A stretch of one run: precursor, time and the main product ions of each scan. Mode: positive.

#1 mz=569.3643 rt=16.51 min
**Top (> 60 %)** 569.3665
**Mid (5–25 %)** 329.1566, 457.1755, 247.7612, 561.7242, 171.1672, 200.0311, 428.9307, 133.0597, 347.9741, 380.2594
**Low (≤ 5 %)** 393.3512, 257.1253

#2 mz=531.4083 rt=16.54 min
**Top (> 60 %)** 345.2065
**High (25–60 %)** 513.4454, 273.1920, 291.1805
**Mid (5–25 %)** 111.1135
**Low (≤ 5 %)** 512.6854, 167.1620

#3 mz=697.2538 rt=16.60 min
**Top (> 60 %)** 679.2957
**High (25–60 %)** 637.3256, 638.4990, 609.2197, 639.4567, 636.6068, 680.4327, 599.5412
**Mid (5–25 %)** 612.1878, 623.2939, 678.5653, 511.3470, 598.8125, 661.3975, 547.2426, 611.3015, 653.0691, 311.1471, 654.2086, 281.2104, 567.4141, 593.3010, 525.2805, 576.2489, 603.2886, 553.2469, 690.8517, 619.4940

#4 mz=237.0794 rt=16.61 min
**Top (> 60 %)** 237.0830, 219.2050
**High (25–60 %)** 104.1251
**Mid (5–25 %)** 179.1476, 177.1146, 138.1686, 195.1030, 191.1489, 220.1372, 201.1899, 140.0935, 209.2194, 123.1333, 139.0612, 153.1816
**Low (≤ 5 %)** 125.1337, 171.1536, 113.0773

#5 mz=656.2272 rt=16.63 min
**Top (> 60 %)** 607.2263
**Mid (5–25 %)** 237.0848, 606.6142

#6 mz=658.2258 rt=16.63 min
**Top (> 60 %)** 237.0799
**High (25–60 %)** 239.0764, 238.0805
**Mid (5–25 %)** 163.0608, 311.0979

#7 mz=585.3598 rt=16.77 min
**Top (> 60 %)** 585.3556
**High (25–60 %)** 567.3246
**Mid (5–25 %)** 568.4807, 525.3386
**Low (≤ 5 %)** 527.2625, 497.3180, 541.1757, 371.2573, 427.1997, 455.2539, 526.4116, 550.4723, 549.4056, 281.0603, 500.2887, 501.1735, 453.2102, 524.7000, 509.1471, 397.2796, 385.1519, 253.2969, 485.0516, 287.3568, 441.2624, 353.2201, 335.1028, 283.2340

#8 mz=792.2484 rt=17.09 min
**Top (> 60 %)** 743.2748
**High (25–60 %)** 742.5461, 505.1603, 757.1240
**Mid (5–25 %)** 503.1105, 521.0865, 727.1804, 445.0557, 504.1588, 184.1080, 447.1389, 431.1610, 429.1554, 281.0760, 430.0970, 373.1729, 774.5964, 760.6269, 740.8651, 371.2910, 355.0768, 783.6161, 357.0632
**Low (≤ 5 %)** 519.0651, 734.1393, 707.3732, 736.4475

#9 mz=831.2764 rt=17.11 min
**Top (> 60 %)** 771.5377
**High (25–60 %)** 770.6517, 711.5488, 772.5113
**Mid (5–25 %)** 813.8088, 773.3436, 787.3890, 812.9539, 746.0349, 795.6633, 681.1365, 729.4915, 184.0764, 646.8815, 789.1302, 774.0516, 591.2977, 785.5236, 727.4916, 757.3218, 802.1994, 814.6697, 809.1635, 822.4452, 568.9167, 701.1974, 485.0255, 746.9639

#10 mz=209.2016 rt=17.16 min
**Top (> 60 %)** 191.0892, 209.2008
**High (25–60 %)** 149.0263, 167.1479, 139.1115
**Mid (5–25 %)** 152.1373, 151.1121, 100.0919, 153.1861, 124.1186, 163.1396, 135.0254, 121.1591, 181.2262

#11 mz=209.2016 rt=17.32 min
**Top (> 60 %)** 191.1147, 149.0808
**High (25–60 %)** 139.1551, 167.1925
**Mid (5–25 %)** 153.1741, 151.1035, 181.2290

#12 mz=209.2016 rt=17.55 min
**Top (> 60 %)** 191.0818
**High (25–60 %)** 182.2072, 149.0021, 167.0488
**Mid (5–25 %)** 152.1417, 151.0771, 163.1526
**Low (≤ 5 %)** 181.2074

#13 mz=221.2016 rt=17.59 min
**Top (> 60 %)** 203.1749
**Mid (5–25 %)** 175.1765, 161.0948, 163.0452, 204.1683, 179.0769, 177.2166, 135.1336, 109.0296, 189.2206, 162.0896

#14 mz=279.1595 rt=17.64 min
**Top (> 60 %)** 149.0236
**Mid (5–25 %)** 279.1576

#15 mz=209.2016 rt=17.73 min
**Top (> 60 %)** 191.0710, 149.0062
**High (25–60 %)** 167.0899
**Mid (5–25 %)** 192.1845, 113.0374, 163.1247, 151.1724
**Low (≤ 5 %)** 121.0385, 181.1740, 135.1280, 137.1045, 173.1983

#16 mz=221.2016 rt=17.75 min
**Top (> 60 %)** 203.1353
**High (25–60 %)** 175.1644
**Mid (5–25 %)** 161.1780, 204.2165, 179.1841, 193.1982, 165.1245, 162.0402
**Low (≤ 5 %)** 173.1716

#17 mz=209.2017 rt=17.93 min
**Top (> 60 %)** 191.1223
**High (25–60 %)** 149.1148, 167.0705, 152.1512
**Mid (5–25 %)** 153.1561, 173.2163, 109.1315
**Low (≤ 5 %)** 177.1980, 111.1128, 168.0473, 113.0825

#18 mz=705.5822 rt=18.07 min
**Top (> 60 %)** 184.0738
**Mid (5–25 %)** 185.0774, 186.0781

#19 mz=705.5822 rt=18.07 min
**Top (> 60 %)** 184.0431
**High (25–60 %)** 185.0238
**Mid (5–25 %)** 687.5650, 186.0267
**Low (≤ 5 %)** 686.6368

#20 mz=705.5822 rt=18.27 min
**Top (> 60 %)** 184.0737
**High (25–60 %)** 185.0773
**Mid (5–25 %)** 186.0781

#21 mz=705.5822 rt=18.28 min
**Top (> 60 %)** 184.0688
**High (25–60 %)** 185.0551
**Mid (5–25 %)** 687.6209, 186.1025

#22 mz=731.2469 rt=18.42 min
**Top (> 60 %)** 682.1880, 184.0566
**Mid (5–25 %)** 681.3538, 185.0555, 237.0697, 712.6483

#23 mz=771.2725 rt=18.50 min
**Top (> 60 %)** 711.4406
**High (25–60 %)** 712.4404

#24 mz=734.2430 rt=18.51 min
**Top (> 60 %)** 685.0786, 184.0296
**Mid (5–25 %)** 185.0398

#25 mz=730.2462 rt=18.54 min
**Top (> 60 %)** 681.1279
**Mid (5–25 %)** 184.0628, 237.0656

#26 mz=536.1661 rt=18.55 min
**Top (> 60 %)** 281.0519
**High (25–60 %)** 299.0624, 149.0453, 415.0378
**Mid (5–25 %)** 344.9773, 341.0187, 147.0661, 326.9666, 221.0849, 223.0643, 359.0296
**Low (≤ 5 %)** 167.0558

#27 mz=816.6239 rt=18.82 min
**Top (> 60 %)** 816.6310, 799.6208, 758.6083
**High (25–60 %)** 502.2856, 631.7242, 675.5782, 757.6149, 478.4172
**Mid (5–25 %)** 797.6532, 780.4293, 798.6073, 756.5745, 773.0405, 781.7535, 184.1186, 633.5524, 616.5778, 782.7509, 676.8238
**Low (≤ 5 %)** 755.6189, 674.3624, 742.6301, 469.2994, 773.9880, 385.7046, 662.8403, 731.4747

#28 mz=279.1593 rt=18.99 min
**Top (> 60 %)** 149.0236
**Mid (5–25 %)** 279.1565

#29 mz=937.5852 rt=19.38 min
**Top (> 60 %)** 879.6160
**Mid (5–25 %)** 878.9814

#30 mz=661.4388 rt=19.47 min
**Top (> 60 %)** 605.3777, 549.3149
**High (25–60 %)** 661.4399
**Mid (5–25 %)** 493.2520

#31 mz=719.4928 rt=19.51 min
**Top (> 60 %)** 184.0338
**Mid (5–25 %)** 185.0385, 701.3636

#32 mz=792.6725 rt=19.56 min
**Top (> 60 %)** 264.2692
**High (25–60 %)** 184.0738
**Mid (5–25 %)** 252.2692, 282.2798
**Low (≤ 5 %)** 614.6253

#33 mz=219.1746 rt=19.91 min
**Top (> 60 %)** 201.1762, 159.1045
**High (25–60 %)** 161.1961, 177.1424, 203.2037, 191.2112, 163.1785, 178.0397
**Mid (5–25 %)** 160.1074, 137.0980, 162.1730, 133.0966, 131.1012
**Low (≤ 5 %)** 81.0829

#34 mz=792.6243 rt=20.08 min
**Top (> 60 %)** 184.0738
**High (25–60 %)** 104.1070
**Mid (5–25 %)** 262.2542, 478.3312, 774.5834
**Low (≤ 5 %)** 125.0000

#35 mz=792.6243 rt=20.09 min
**Top (> 60 %)** 774.6090
**High (25–60 %)** 733.5207, 734.6577, 478.3046
**Mid (5–25 %)** 651.4150, 612.6559, 184.0937, 630.6577, 664.5303, 663.7909, 775.5524
**Low (≤ 5 %)** 762.4332

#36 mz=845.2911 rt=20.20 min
**Top (> 60 %)** 504.3929, 784.6323, 760.6263, 785.5807
**High (25–60 %)** 505.4961, 774.7736, 478.3849, 588.3368, 479.5172
**Mid (5–25 %)** 815.5692, 506.4835, 798.5950, 786.6384, 788.6758, 782.7202, 787.9404, 562.3921, 836.4379, 799.6689, 520.3221, 587.5457, 813.9219, 783.5765, 731.4778, 827.9088, 654.5688, 713.5203, 682.4483

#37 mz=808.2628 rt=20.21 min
**Top (> 60 %)** 237.0800, 239.0765
**High (25–60 %)** 238.0804
**Mid (5–25 %)** 240.0781, 264.2690, 313.0959, 184.0733
**Low (≤ 5 %)** 146.9827, 265.2718, 241.0720

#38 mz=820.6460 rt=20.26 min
**Top (> 60 %)** 782.5708
**High (25–60 %)** 783.5796
**Mid (5–25 %)** 762.6782, 184.0227, 761.5803

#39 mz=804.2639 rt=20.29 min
**Top (> 60 %)** 755.2477
**Mid (5–25 %)** 237.0490, 754.5663

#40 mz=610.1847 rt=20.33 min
**Top (> 60 %)** 355.0708
**High (25–60 %)** 221.0849
**Mid (5–25 %)** 285.0105, 281.0521, 400.9857, 149.0453, 299.0624, 266.9998, 415.0379, 239.0958
**Low (≤ 5 %)** 147.0661

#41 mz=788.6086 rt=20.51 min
**Top (> 60 %)** 184.0037
**High (25–60 %)** 185.0244
**Mid (5–25 %)** 186.1071

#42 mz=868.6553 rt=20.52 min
**Top (> 60 %)** 146.9818, 526.3298, 504.3471, 600.5051, 625.5187
**High (25–60 %)** 749.5112, 724.4980, 506.3606, 578.5247, 783.5742, 603.5394, 627.5270, 808.5757
**Mid (5–25 %)** 343.1959, 184.0749, 104.1066, 602.9393, 316.1287, 344.2252, 513.8669, 300.2114, 562.3555, 651.4868, 115.9989, 371.8482, 485.9433, 401.2729, 313.0702

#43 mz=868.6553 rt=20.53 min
**Top (> 60 %)** 808.6241, 783.6255, 810.6115
**High (25–60 %)** 809.5163, 526.4029
**Mid (5–25 %)** 504.4174, 851.5493, 832.6470, 506.3606, 850.0000, 464.3172, 833.6154, 584.3676, 685.5820
**Low (≤ 5 %)** 848.7557, 824.6395, 683.6782, 784.6693, 825.5726

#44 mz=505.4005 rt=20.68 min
**Top (> 60 %)** 497.0887, 487.3345, 447.2957
**High (25–60 %)** 488.3233
**Mid (5–25 %)** 445.3918, 449.5350, 469.4500, 364.3652, 439.5134, 446.3824, 477.4864, 235.1458, 486.4428, 462.4041, 412.8056, 494.0927, 499.2114, 375.2600, 459.3710, 281.1793, 337.1859, 420.8586, 461.5409
**Low (≤ 5 %)** 363.2448, 387.2690, 417.2977, 474.9328, 193.0893

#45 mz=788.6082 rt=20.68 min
**Top (> 60 %)** 184.0739
**Mid (5–25 %)** 185.0773, 186.0781

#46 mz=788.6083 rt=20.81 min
**Top (> 60 %)** 184.0510
**High (25–60 %)** 185.0106
**Mid (5–25 %)** 186.0170

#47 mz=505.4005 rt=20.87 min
**Top (> 60 %)** 497.0132
**High (25–60 %)** 488.4788, 487.5539, 447.4878
**Mid (5–25 %)** 449.4241, 446.2979, 445.3386, 486.8769, 421.3569, 439.4977, 469.4674, 420.1271, 377.3212, 417.2618, 470.2992
**Low (≤ 5 %)** 477.4030, 415.3454, 235.1428, 313.3089

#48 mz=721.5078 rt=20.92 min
**Top (> 60 %)** 663.5587, 703.7445, 661.5476
**High (25–60 %)** 704.5000, 429.3448, 691.5099, 184.1106, 242.2135, 461.5402, 688.0212, 637.3383, 563.4989, 545.4281
**Mid (5–25 %)** 477.3488, 665.5457, 379.3421, 617.6126, 575.4383, 435.2159, 621.3356, 493.3690, 597.5650, 601.5473, 542.7326, 657.4673, 702.9478, 337.1782, 339.3891

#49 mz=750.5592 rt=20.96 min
**Top (> 60 %)** 184.0739
**Mid (5–25 %)** 185.0775, 186.0783

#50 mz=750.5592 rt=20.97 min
**Top (> 60 %)** 184.0693
**High (25–60 %)** 663.5270
**Mid (5–25 %)** 626.5432, 185.0401, 732.6060, 625.6799
**Low (≤ 5 %)** 664.6965, 736.1480

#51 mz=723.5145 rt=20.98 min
**Top (> 60 %)** 664.4402, 663.4567
**Mid (5–25 %)** 705.3788, 599.5356, 706.5958, 608.5674

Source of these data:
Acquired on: LTQ Velos ETD
Method: lipidomics LC-MS/MS positive mode
Run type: pooled QC
Title: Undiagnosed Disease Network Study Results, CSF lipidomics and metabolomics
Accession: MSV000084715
